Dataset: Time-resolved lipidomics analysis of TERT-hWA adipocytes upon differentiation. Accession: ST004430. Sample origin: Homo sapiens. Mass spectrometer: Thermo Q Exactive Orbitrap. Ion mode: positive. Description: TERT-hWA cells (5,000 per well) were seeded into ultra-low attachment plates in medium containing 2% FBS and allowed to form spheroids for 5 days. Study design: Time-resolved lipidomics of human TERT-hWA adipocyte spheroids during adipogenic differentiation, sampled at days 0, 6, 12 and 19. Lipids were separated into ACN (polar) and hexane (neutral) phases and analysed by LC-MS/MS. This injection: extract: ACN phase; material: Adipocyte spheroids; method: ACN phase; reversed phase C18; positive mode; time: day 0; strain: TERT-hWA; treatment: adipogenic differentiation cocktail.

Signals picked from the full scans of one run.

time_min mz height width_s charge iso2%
20.28 974.8149 6.1e4 663 - -
20.28 328.3214 4.4e4 24 - -
20.28 464.2939 4.0e4 21 - -
20.28 855.8293 3.9e4 29 - -
20.33 563.8223 4.9e4 82 - -
20.33 322.2229 4.6e4 88 - -
20.37 626.8454 1.1e5 880 - -
20.37 845.8004 4.9e4 85 - -
20.41 363.9302 1.1e5 909 - -
20.41 750.7946 1.1e5 864 - -
20.41 368.2925 5.1e4 48 - -
20.41 761.8247 4.6e4 43 - -
20.41 432.9191 3.8e4 56 - -
20.46 828.8107 1.5e5 856 - -
20.46 273.1390 5.4e4 106 - -
20.46 310.2005 4.8e4 16 - -
20.46 305.1722 4.1e4 40 - -
20.46 672.5267 4.1e4 29 - -
20.46 407.2799 4.0e4 32 - -
20.50 431.2383 4.1e4 37 - -
20.55 329.2303 6.0e4 197 - -
20.55 327.3818 5.1e4 19 - -
20.59 900.8033 1.6e5 21 1 -
20.59 558.8578 1.5e5 915 - -
20.59 616.8165 1.0e5 922 - -
20.59 381.3412 5.9e4 90 - -
20.59 399.2002 5.2e4 143 - -
20.59 625.8500 4.8e4 53 - -
20.59 252.2173 4.4e4 32 - -
20.63 848.7704 1.2e5 32 1 -
20.63 300.2538 5.5e4 597 - -
20.63 672.7781 5.4e4 53 - -
20.63 438.3493 4.2e4 16 - -
20.68 853.7267 9.7e4 34 1 -
20.68 694.8331 9.1e4 880 - -
20.68 304.2124 4.5e4 21 - -
20.68 257.2114 4.5e4 51 - -
20.72 895.7170 7.2e4 13 - -
20.72 384.3473 5.1e4 59 - -
20.72 402.3583 5.1e4 733 - -
20.77 886.7692 6.7e4 597 - -
20.77 590.3978 4.5e4 16 - -
20.81 730.5852 7.2e4 13 - -
20.81 830.8085 5.8e4 245 - -
20.81 309.2839 5.0e4 32 - -
20.81 301.1631 4.0e4 13 - -
20.86 735.5401 1.4e5 13 1 -
20.86 283.1755 5.3e4 144 - -
20.90 635.8800 5.4e4 42 - -
20.90 281.2109 4.4e4 19 - -
20.90 638.6571 4.3e4 48 - -
20.90 544.8920 4.3e4 40 - -
20.94 427.2462 5.4e4 413 - -
20.94 606.7879 4.8e4 27 - -
20.99 796.7401 7.3e4 19 - -
20.99 803.5442 4.8e4 34 - -
20.99 431.2379 4.3e4 21 - -
21.03 359.2409 1.2e5 760 - -
21.03 801.6956 6.4e4 13 - -
21.03 480.1585 6.0e4 205 - -
21.08 264.9287 8.6e4 939 - -
21.08 306.2426 6.5e4 937 - -
21.08 753.6143 5.3e4 48 - -
21.08 693.8365 5.2e4 37 - -
21.08 421.8890 4.8e4 11 - -
21.08 287.9619 4.1e4 16 - -
21.08 344.2067 3.8e4 27 - -
21.12 439.8726 5.6e4 96 - -
21.12 252.2173 5.2e4 48 - -
21.12 369.2977 5.0e4 16 - -
21.12 457.3503 4.7e4 16 - -
21.12 385.2927 4.4e4 32 - -
21.16 625.8494 4.4e4 19 - -
21.21 429.3195 6.2e4 346 - -
21.21 310.9133 6.2e4 823 - -
21.21 319.2845 4.8e4 50 - -
21.21 295.1901 4.3e4 11 - -
21.30 538.1643 5.4e4 72 - -
21.34 258.2068 5.9e4 210 - -
21.34 274.1886 4.9e4 72 - -
21.34 301.1634 4.9e4 101 - -
21.34 378.3215 4.6e4 29 - -
21.34 252.1809 4.3e4 11 - -
21.34 308.9406 4.1e4 29 - -
21.43 573.8511 1.1e5 888 - -
21.43 489.8768 4.4e4 21 - -
21.47 719.8549 7.3e4 800 - -
21.47 923.7466 7.0e4 16 - -
21.47 672.5266 5.3e4 146 - -
21.47 253.1050 4.6e4 29 - -
21.47 350.2177 4.3e4 21 - -
21.52 810.7532 7.7e4 61 - -
21.52 337.1626 5.7e4 272 - -
21.52 355.1733 4.3e4 32 - -
21.56 815.7108 5.5e4 26 - -
21.56 279.1209 5.5e4 106 - -
21.56 379.2529 5.2e4 53 - -
21.56 307.3041 4.8e4 24 - -
21.56 601.4722 4.7e4 69 - -
21.61 777.8133 6.3e4 846 - -
21.61 291.1936 4.4e4 40 - -
21.65 556.9442 5.4e4 135 - -
21.65 409.2721 4.7e4 24 - -
21.65 408.3326 4.4e4 32 - -
21.70 289.1776 5.7e4 159 - -
21.74 267.2686 5.3e4 56 - -
21.74 352.2337 5.3e4 269 - -
21.74 334.2227 4.9e4 117 - -
21.74 392.2287 4.9e4 32 - -
21.74 625.8501 4.8e4 37 - -
21.74 276.1447 4.5e4 26 - -
21.74 628.1939 4.5e4 19 - -
21.78 635.8801 4.8e4 56 - -
21.78 463.1314 4.6e4 29 - -
21.78 283.9732 4.6e4 24 - -
21.83 855.7426 1.1e5 24 1 -
21.83 257.2116 5.2e4 26 - -
21.83 457.3504 5.0e4 32 - -
21.83 638.6570 5.0e4 40 - -
21.83 348.2022 4.5e4 77 - -
21.87 850.7864 1.3e5 21 1 -
21.87 339.1783 4.6e4 13 - -
21.92 393.2883 8.4e4 141 - -
21.92 964.7861 7.9e4 793 - -
21.92 377.2692 5.2e4 16 - -
21.92 283.1755 4.9e4 93 - -
21.96 906.8269 9.9e4 814 - -
21.96 252.2173 5.0e4 26 - -
22.00 538.1462 5.2e4 56 - -
22.00 421.8890 5.1e4 146 - -
22.05 628.1939 5.4e4 40 - -
22.09 353.1940 5.0e4 151 - -
22.09 384.3474 4.2e4 53 - -
22.09 672.7785 4.1e4 24 - -
22.14 824.7700 7.5e4 13 - -
22.14 829.7266 7.1e4 11 - -
22.14 291.1937 4.2e4 19 - -
22.18 583.8799 1.4e5 880 - -
22.18 787.8421 6.1e4 734 - -
22.18 344.0351 5.7e4 287 - -
22.18 492.4422 4.6e4 21 - -
22.22 263.0819 4.4e4 24 - -
22.27 300.2538 6.7e4 101 - -
22.27 688.5219 4.8e4 34 - -
22.31 612.8797 4.4e4 42 - -
22.36 439.8724 5.1e4 95 - -
22.36 367.2101 4.6e4 24 - -
22.36 322.2956 4.5e4 32 - -
22.40 368.2924 5.5e4 183 - -
22.40 295.1899 5.3e4 154 - -
22.40 585.4775 5.1e4 40 - -
22.40 341.2673 4.2e4 13 - -
22.40 371.1015 4.1e4 21 - -
22.45 684.8041 8.7e4 899 - -
22.45 355.2814 6.5e4 580 - -
22.45 308.9405 5.3e4 24 - -
22.45 279.1803 5.2e4 167 - -
22.45 803.5445 5.0e4 85 - -
22.45 635.8802 4.4e4 24 - -
22.45 954.7566 4.2e4 19 - -
22.49 651.8675 1.1e5 861 - -
22.49 563.3712 5.1e4 37 - -
22.49 464.2935 4.7e4 61 - -
22.49 432.9189 4.5e4 56 - -
22.53 269.0745 6.3e4 981 - -
22.53 315.1499 5.8e4 170 - -
22.53 555.1770 5.2e4 16 - -
22.53 267.2320 5.0e4 156 - -
22.53 378.3217 4.0e4 24 - -
22.53 405.2642 3.9e4 16 - -
22.58 615.5806 4.7e4 21 - -
22.62 407.2797 4.9e4 50 - -
22.71 456.2305 5.7e4 143 - -
22.75 300.1810 5.9e4 905 - -
22.75 262.0507 5.4e4 90 - -
22.80 641.8386 9.1e4 928 - -
22.80 495.8345 5.4e4 330 - -
22.80 291.1568 4.9e4 32 - -
22.80 257.2115 4.7e4 19 - -
22.84 904.8333 7.5e4 37 - -
22.84 462.1472 7.4e4 172 - -
22.84 556.9444 6.4e4 58 - -
22.84 257.1748 5.3e4 34 - -
22.84 371.1013 5.0e4 29 - -
22.84 910.7946 4.7e4 19 - -
22.84 263.0819 4.4e4 26 - -
22.84 594.6026 4.1e4 19 - -
22.89 631.8100 5.1e4 34 - -
22.89 391.2582 4.2e4 40 - -
22.93 905.8371 7.1e4 24 - -
22.93 320.2435 6.7e4 511 - -
22.93 399.2003 5.5e4 156 - -
22.93 295.9427 5.5e4 303 - -
22.93 341.0938 5.2e4 98 - -
22.93 322.2955 5.1e4 34 - -
22.93 638.6565 4.7e4 42 - -
22.93 268.1546 4.4e4 48 - -
22.98 614.8195 1.5e5 928 - -
22.98 909.7899 6.8e4 34 - -
22.98 381.3412 5.5e4 185 - -
22.98 304.2125 5.1e4 50 - -
22.98 560.4239 4.9e4 48 - -
22.98 563.3706 4.8e4 26 - -
22.98 281.2109 4.2e4 26 - -
23.02 400.2974 5.8e4 79 - -
23.02 307.1520 5.4e4 40 - -
23.02 283.1755 4.6e4 79 - -
23.06 536.8035 6.6e4 640 - -
23.06 385.2927 5.3e4 26 - -
23.11 286.2744 5.2e4 48 - -
23.11 606.7878 4.9e4 19 - -
23.20 845.8012 5.3e4 32 - -
23.20 252.0506 4.9e4 37 - -
23.20 273.1390 4.7e4 64 - -
23.20 369.2976 4.7e4 34 - -
23.20 322.2229 4.3e4 24 - -
23.24 514.8764 5.8e4 90 - -
23.28 274.1714 5.6e4 34 - -
23.28 886.7689 5.5e4 98 - -
23.28 439.8725 5.3e4 58 - -
23.33 291.1938 5.5e4 29 - -
23.33 556.9444 4.7e4 16 - -
23.37 377.3268 6.7e4 196 - -
23.37 258.2069 5.6e4 140 - -
23.42 555.1774 4.7e4 29 - -
23.46 267.2320 6.3e4 114 - -
23.46 257.1749 5.1e4 32 - -
23.46 300.1138 5.0e4 271 - -
23.46 709.5160 5.0e4 19 - -
23.46 391.2582 4.0e4 24 - -
23.51 352.2338 5.4e4 204 - -
23.51 604.7906 4.9e4 24 - -
23.51 478.9274 4.5e4 29 - -
23.55 305.2453 8.0e4 618 - -
23.55 295.9427 5.1e4 77 - -
23.55 349.2372 4.6e4 40 - -
23.59 845.7998 5.2e4 19 - -
23.59 377.2691 4.8e4 32 - -
23.59 297.2792 4.7e4 45 - -
23.59 341.2670 4.4e4 50 - -
23.59 290.2773 4.3e4 32 - -
23.64 638.6570 5.5e4 21 - -
23.64 538.1456 4.9e4 24 - -
23.64 427.2462 4.8e4 90 - -
23.73 309.2839 5.4e4 29 - -
23.77 267.2687 5.8e4 125 - -
23.77 327.3819 5.7e4 336 - -
23.77 252.2173 4.9e4 37 - -
23.77 463.1315 4.6e4 72 - -
23.81 563.8223 5.5e4 114 - -
23.81 355.1733 5.1e4 69 - -
23.81 286.1653 4.6e4 13 - -
23.86 567.8927 6.5e4 827 - -
23.86 420.2601 6.5e4 313 - -
23.86 273.1391 4.9e4 50 - -
23.86 405.2638 4.2e4 11 - -
23.90 300.2538 5.3e4 106 - -
23.90 322.2230 4.5e4 21 - -
23.95 305.1723 5.2e4 77 - -
23.95 276.1447 4.7e4 45 - -
23.95 631.8096 4.6e4 19 - -
23.99 709.8260 7.5e4 899 - -
23.99 286.2745 5.0e4 95 - -
23.99 585.4775 4.5e4 24 - -
24.08 1032.7736 4.7e4 48 - -
24.08 408.3325 4.3e4 42 - -
24.12 291.1937 4.8e4 19 - -
24.12 680.8673 4.7e4 61 - -
24.17 470.8126 6.1e4 543 - -
24.17 628.1939 5.2e4 56 - -
24.17 638.6568 4.8e4 40 - -
24.21 488.9563 7.3e4 645 - -
24.21 379.2531 5.6e4 140 - -
24.21 252.0506 5.2e4 21 - -
24.26 830.8083 6.2e4 56 - -
24.26 560.4236 5.2e4 53 - -
24.26 688.5218 4.7e4 16 - -
24.26 322.2956 4.7e4 58 - -
24.30 286.1652 5.1e4 74 - -
24.30 291.1569 5.1e4 72 - -
24.30 257.2115 5.0e4 21 - -
24.30 613.1839 5.0e4 212 - -
24.30 423.3305 4.7e4 16 - -
24.30 339.1785 4.6e4 27 - -
24.34 384.3475 5.9e4 42 - -
24.34 421.8890 5.4e4 98 - -
24.34 556.9443 5.4e4 16 - -
24.34 281.2109 4.8e4 53 - -
24.39 974.8147 5.4e4 56 - -
24.39 606.7879 5.3e4 40 - -
24.43 601.4723 5.1e4 103 - -
24.43 353.1940 5.0e4 72 - -
24.43 439.8726 4.7e4 32 - -
24.48 392.2287 5.2e4 138 - -
24.48 380.2284 4.9e4 24 - -
24.48 604.7907 4.8e4 37 - -
24.48 672.7785 4.2e4 13 - -
24.52 820.7783 5.7e4 26 - -
24.61 355.2818 7.0e4 193 - -
24.70 252.2173 4.4e4 29 - -
24.74 355.1733 4.5e4 29 - -
24.78 538.8005 5.7e4 363 - -
24.78 538.1461 5.1e4 29 - -
24.78 357.2039 5.0e4 45 - -
24.78 400.1681 4.9e4 32 - -
24.78 268.1992 4.6e4 24 - -
24.83 672.5267 5.7e4 74 - -
24.83 659.5142 4.6e4 16 - -
24.83 268.1546 4.4e4 19 - -
24.87 301.1634 5.8e4 127 - -
24.87 291.1568 5.1e4 19 - -
24.92 555.1773 5.5e4 146 - -
24.92 280.1757 4.6e4 19 - -
24.92 568.3249 4.3e4 26 - -
24.96 257.2115 5.6e4 32 - -
25.01 556.9441 5.0e4 61 - -
25.01 371.1015 4.8e4 37 - -
25.05 316.2122 6.3e4 882 - -
25.09 310.9133 5.4e4 45 - -
25.09 498.4009 5.0e4 21 - -
25.09 279.1941 5.0e4 24 - -
25.09 631.8095 4.3e4 19 - -
25.14 555.4665 4.4e4 24 - -
25.14 670.8388 4.2e4 21 - -
25.18 274.1715 5.4e4 37 - -
25.18 833.2432 4.2e4 16 - -
25.23 380.2285 5.6e4 32 - -
25.23 384.3476 4.8e4 16 - -
25.23 594.6024 4.6e4 56 - -
25.23 407.2793 4.5e4 16 - -
25.27 330.2641 6.0e4 230 - -
25.27 268.1993 4.8e4 26 - -
25.31 344.0351 6.6e4 333 - -
25.31 307.1890 4.5e4 29 - -
25.36 420.9687 8.1e4 589 - -
25.36 367.2103 5.4e4 92 - -
25.36 322.2956 5.2e4 24 - -
25.36 300.1138 5.2e4 58 - -
25.36 374.3269 5.0e4 29 - -
25.36 301.9883 4.9e4 53 - -
25.36 311.2948 4.8e4 29 - -
25.40 402.3584 5.2e4 42 - -
25.45 291.1568 5.7e4 29 - -
25.45 353.1940 5.4e4 84 - -
25.45 300.2537 4.7e4 18 - -
25.49 304.2124 5.5e4 98 - -
25.53 284.2223 5.4e4 50 - -
25.62 346.0321 6.4e4 310 - -
25.62 303.9852 5.6e4 34 - -
25.62 399.1788 5.3e4 24 - -
25.62 252.2175 5.1e4 32 - -
25.62 322.2227 4.8e4 37 - -
25.67 513.3718 8.4e4 874 - -
25.67 538.1641 5.9e4 222 - -
25.67 301.1635 5.7e4 103 - -
25.71 680.8668 6.4e4 114 - -
25.75 604.7909 4.8e4 40 - -
25.75 554.1965 3.8e4 21 - -
25.80 307.3042 4.6e4 21 - -
25.89 291.8719 5.1e4 24 - -
25.93 560.4238 5.9e4 34 - -
25.93 257.2115 4.9e4 37 - -
25.98 268.2122 1.2e5 991 - -
25.98 751.5626 7.0e4 111 - -
25.98 289.1776 5.6e4 108 - -
25.98 439.8723 5.2e4 61 - -
25.98 427.2463 4.7e4 21 - -
25.98 478.9274 4.7e4 24 - -
26.02 371.8853 5.6e4 18 - -
26.02 268.1992 4.7e4 29 - -
26.06 261.1312 6.6e4 977 - -
26.06 670.8378 6.4e4 90 - -
26.06 638.6569 5.8e4 58 - -
26.06 409.9184 4.7e4 74 - -
26.11 402.8248 8.5e4 632 - -
26.11 323.1824 4.6e4 37 - -
26.15 563.8222 5.5e4 172 - -
26.15 336.2382 5.4e4 40 - -
26.15 371.1015 5.3e4 24 - -
26.15 369.2977 5.0e4 24 - -
26.15 286.2744 5.0e4 69 - -
26.19 263.1634 5.4e4 40 - -
26.19 402.3580 4.6e4 24 - -
26.24 631.8098 4.7e4 50 - -
26.28 688.2008 5.0e4 37 - -
26.28 277.2157 4.2e4 18 - -
26.33 334.2952 5.1e4 32 - -
26.33 833.2427 4.8e4 32 - -
26.33 329.2107 4.6e4 29 - -
26.37 303.9852 5.3e4 40 - -
26.41 896.7993 5.6e4 21 - -
26.46 612.8795 8.8e4 235 - -
26.50 284.3314 5.2e4 87 - -
26.59 283.1756 6.0e4 137 - -
26.59 439.8728 5.2e4 16 - -
26.63 290.2774 4.8e4 21 - -
26.63 418.2441 4.4e4 13 - -
26.68 455.3140 7.0e4 631 - -
26.68 560.5215 5.1e4 58 - -
26.72 456.2304 6.1e4 235 - -
